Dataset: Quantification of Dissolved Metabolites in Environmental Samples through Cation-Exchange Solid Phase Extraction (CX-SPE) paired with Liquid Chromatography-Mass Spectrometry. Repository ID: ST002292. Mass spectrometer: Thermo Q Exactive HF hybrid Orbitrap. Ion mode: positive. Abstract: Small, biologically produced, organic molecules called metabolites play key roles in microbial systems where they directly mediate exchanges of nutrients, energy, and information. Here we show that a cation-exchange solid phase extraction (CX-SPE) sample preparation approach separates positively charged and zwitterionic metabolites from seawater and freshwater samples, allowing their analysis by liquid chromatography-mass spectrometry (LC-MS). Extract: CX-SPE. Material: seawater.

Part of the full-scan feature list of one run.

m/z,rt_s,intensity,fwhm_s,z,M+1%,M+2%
172.091,220,1.5e5,14,-,-,-
112.051,229,1.5e5,17,-,-,-
75.056,232,4.2e5,48,-,-,-
150.113,234,7.7e5,5,1,7,-
111.092,234,3.7e5,7,1,6,-
116.071,236,7.2e6,19,1,5,1
98.061,236,3.8e5,21,1,6,-
424.104,236,1.2e5,18,-,-,-
110.060,238,1.8e5,13,-,-,-
441.271,248,1.9e5,413,-,-,-
118.123,248,1.6e5,36,-,-,-
110.060,249,2.0e5,21,-,-,-
129.066,249,1.4e5,25,-,-,-
265.004,254,2.3e5,300,-,-,-
88.076,257,3.2e5,54,-,-,-
105.045,270,1.3e5,8,-,-,-
383.153,283,1.4e5,31,-,-,-
112.062,287,1.8e5,18,-,-,-
75.056,290,2.5e5,39,-,-,-
75.100,293,1.3e5,250,-,-,-
273.089,294,9.5e5,25,-,-,-
268.104,297,2.4e5,24,-,-,-
88.076,297,2.3e5,455,-,-,-
319.055,298,3.0e5,19,1,8,-
257.153,298,2.1e5,14,-,-,-
250.988,300,2.3e6,363,-,-,-
117.114,300,6.5e5,16,1,5,-
180.109,300,4.7e5,15,1,5,4
107.967,300,3.6e5,16,-,-,-
136.062,302,6.2e5,18,1,5,-
105.045,304,1.2e5,31,-,-,-
96.045,305,9.6e6,17,1,6,-
127.050,305,2.7e5,46,-,-,-
166.086,306,1.7e5,16,-,-,-
120.081,306,1.4e5,41,-,-,-
174.137,312,1.7e5,22,1,11,-
129.066,319,1.3e5,24,-,-,-
114.067,329,1.8e5,19,-,-,-
136.994,335,2.1e5,28,-,-,-
143.084,340,4.0e5,5,-,-,-
62.061,342,1.4e5,30,-,-,-
143.083,346,9.9e5,6,-,-,-
105.045,354,1.3e5,7,-,-,-
85.077,357,1.5e6,4,-,-,-
98.072,357,6.5e5,4,-,-,-
103.087,357,3.4e5,4,-,-,-
143.078,360,4.7e5,23,1,10,6
142.071,360,4.4e5,25,-,-,-
140.068,360,3.7e5,25,-,-,-
383.218,360,3.0e5,429,-,-,-
138.055,360,2.8e5,26,-,-,-
400.244,360,1.7e5,430,-,-,-
90.092,361,4.3e5,4,-,-,-
201.137,361,2.5e5,24,-,-,-
141.074,364,9.1e7,26,-,-,-
142.080,365,2.6e7,24,1,8,1
199.127,365,8.8e6,24,-,-,-
200.134,365,2.6e6,24,-,-,-
97.084,365,1.9e6,27,1,6,-
98.091,365,5.6e5,26,-,-,-
91.030,370,2.8e5,88,-,-,-
139.050,378,1.8e5,19,-,-,-
61.040,382,9.2e5,11,-,-,-
136.051,389,1.4e5,20,-,-,-
245.981,398,1.3e5,13,-,-,-
124.087,399,8.6e5,289,-,-,-
125.082,399,4.0e5,94,1,7,-
101.071,399,3.3e5,42,-,-,-
188.092,399,1.4e5,18,-,-,-
90.092,400,5.5e5,716,-,-,-
111.092,402,6.7e5,4,-,-,-
97.077,402,4.5e5,6,-,-,-
109.076,402,3.2e5,199,-,-,-
122.072,402,2.3e5,4,-,-,-
126.103,402,2.3e5,76,-,-,-
136.087,402,1.8e5,4,-,-,-
113.108,402,1.8e5,4,-,-,-
137.082,402,1.5e5,7,-,-,-
140.082,402,1.4e5,4,-,-,-
149.082,402,1.3e5,4,-,-,-
151.098,402,1.3e5,4,-,-,-
96.064,404,1.7e5,158,1,13,19
137.046,409,9.4e5,14,1,6,-
132.102,409,3.3e5,19,-,-,-
225.207,419,1.6e5,114,-,-,-
75.056,420,3.0e5,135,-,-,-
118.087,422,2.6e5,70,-,-,-
412.390,427,1.3e5,4,-,-,-
62.061,430,2.0e5,76,-,-,-
127.073,435,8.8e5,13,1,3,-
76.076,435,5.5e5,18,-,-,-
60.045,437,4.1e5,64,-,-,-
133.099,437,3.5e5,16,1,7,-
87.094,439,1.7e5,17,-,-,-
125.082,439,3.2e5,25,-,-,-
109.076,440,2.3e5,31,-,-,-
128.954,441,1.8e5,115,-,-,-
112.051,442,2.7e5,12,-,-,-
139.030,442,1.7e5,12,-,-,-
117.049,443,3.8e6,10,1,2,2
